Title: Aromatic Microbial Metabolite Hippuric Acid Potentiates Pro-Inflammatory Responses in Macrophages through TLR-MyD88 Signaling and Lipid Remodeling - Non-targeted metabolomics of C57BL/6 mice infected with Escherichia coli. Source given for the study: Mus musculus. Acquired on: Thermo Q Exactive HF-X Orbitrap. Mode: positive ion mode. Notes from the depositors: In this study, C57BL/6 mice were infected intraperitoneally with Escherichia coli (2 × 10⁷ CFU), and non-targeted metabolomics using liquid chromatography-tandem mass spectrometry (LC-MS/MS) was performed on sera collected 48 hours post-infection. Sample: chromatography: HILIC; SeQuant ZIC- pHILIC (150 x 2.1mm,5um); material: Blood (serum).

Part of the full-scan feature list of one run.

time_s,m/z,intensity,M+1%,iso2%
813,176.9794,1.1e5,-,-
813,149.0272,1.0e5,-,-
814,227.1282,1.3e5,-,-
814,200.1650,1.1e5,-,-
816,227.2011,1.4e5,-,-
816,331.0914,1.4e5,-,-
817,137.1038,9.1e5,-,-
817,176.9753,3.6e5,-,-
817,507.0558,2.6e5,-,-
817,352.9474,1.3e5,-,-
817,97.0287,1.1e5,-,-
818,155.1273,3.5e6,-,-
818,90.0948,6.0e5,-,-
818,154.1241,1.4e5,-,-
819,212.0804,1.2e5,-,-
820,172.1336,2.8e6,-,-
820,195.1232,1.3e6,-,-
820,244.1184,1.4e5,-,-
820,114.0939,1.3e5,-,-
821,212.0900,8.5e5,-,-
821,176.9680,5.6e5,-,-
821,193.9936,2.9e5,-,-
821,139.0505,1.1e5,-,-
822,282.9918,1.1e5,-,-
823,105.0702,1.7e5,-,-
823,246.1341,1.2e5,-,-
825,212.0897,6.0e5,-,-
825,141.1277,1.1e5,-,-
826,152.1285,3.8e6,-,-
827,171.1132,4.8e6,-,-
827,212.1124,1.3e5,-,-
827,165.0550,1.2e5,-,-
828,177.1278,1.5e5,-,-
829,176.9528,1.6e5,-,-
829,212.1067,1.3e5,-,-
829,316.9400,1.3e5,-,-
830,251.2010,1.1e5,-,-
830,352.9489,1.1e5,-,-
830,226.1807,1.1e5,-,-
831,59.0607,5.3e6,-,-
831,217.1075,5.1e6,-,-
831,159.1020,1.2e5,-,-
832,88.0508,1.1e5,-,-
834,124.0972,3.4e6,-,-
834,172.1336,2.7e6,-,-
834,80.0497,9.3e5,-,-
834,176.9580,1.3e5,-,-
834,192.1235,1.2e5,-,-
834,195.1384,1.2e5,-,-
834,191.1283,1.1e5,-,-
834,129.0549,1.1e5,-,-
836,212.0901,6.5e5,-,-
836,202.1442,1.5e5,-,-
836,112.1204,1.1e5,-,-
837,195.1232,1.3e6,-,-
839,176.9915,1.2e5,-,-
839,218.1392,1.2e5,-,-
840,596.8526,1.0e5,-,-
842,305.2520,1.1e5,-,-
843,58.0654,1.2e5,-,-
843,208.1914,1.1e5,-,-
844,212.1015,6.0e5,-,-
844,184.1307,4.4e5,-,-
844,162.9848,1.0e5,-,-
844,223.0642,1.0e5,-,-
845,185.1326,2.2e5,-,-
845,352.9482,1.2e5,-,-
845,131.1627,1.2e5,-,-
846,152.1285,3.8e6,-,-
847,217.1076,4.9e6,-,-
847,124.0972,3.3e6,-,-
847,193.9932,2.1e5,-,-
848,61.0400,1.7e6,-,-
848,184.1244,1.5e6,-,-
848,236.9385,3.4e5,-,-
848,122.0846,2.6e5,-,-
848,138.1058,2.0e5,-,-
848,446.1203,1.9e5,-,-
848,195.0657,1.6e5,-,-
848,95.9969,1.4e5,-,-
848,144.1023,1.1e5,-,-
849,194.0035,1.8e5,-,-
849,219.1960,1.3e5,-,-
849,141.1277,1.2e5,-,-
849,167.1435,1.1e5,-,-
851,185.1177,2.3e5,-,-
851,185.1238,2.1e5,-,-
851,193.9938,1.9e5,-,-
851,58.0654,1.5e5,-,-
851,327.0785,1.1e5,-,-
853,217.1075,5.0e6,-,-
854,194.0028,1.7e5,-,-
854,409.8533,1.5e5,-,-
854,104.0725,1.1e5,-,-
854,176.1286,1.1e5,-,-
855,164.1367,1.0e5,-,-
856,371.3162,1.2e5,-,-
857,173.0813,1.5e6,-,-
857,374.9056,2.8e5,-,-
857,191.1799,1.1e5,-,-
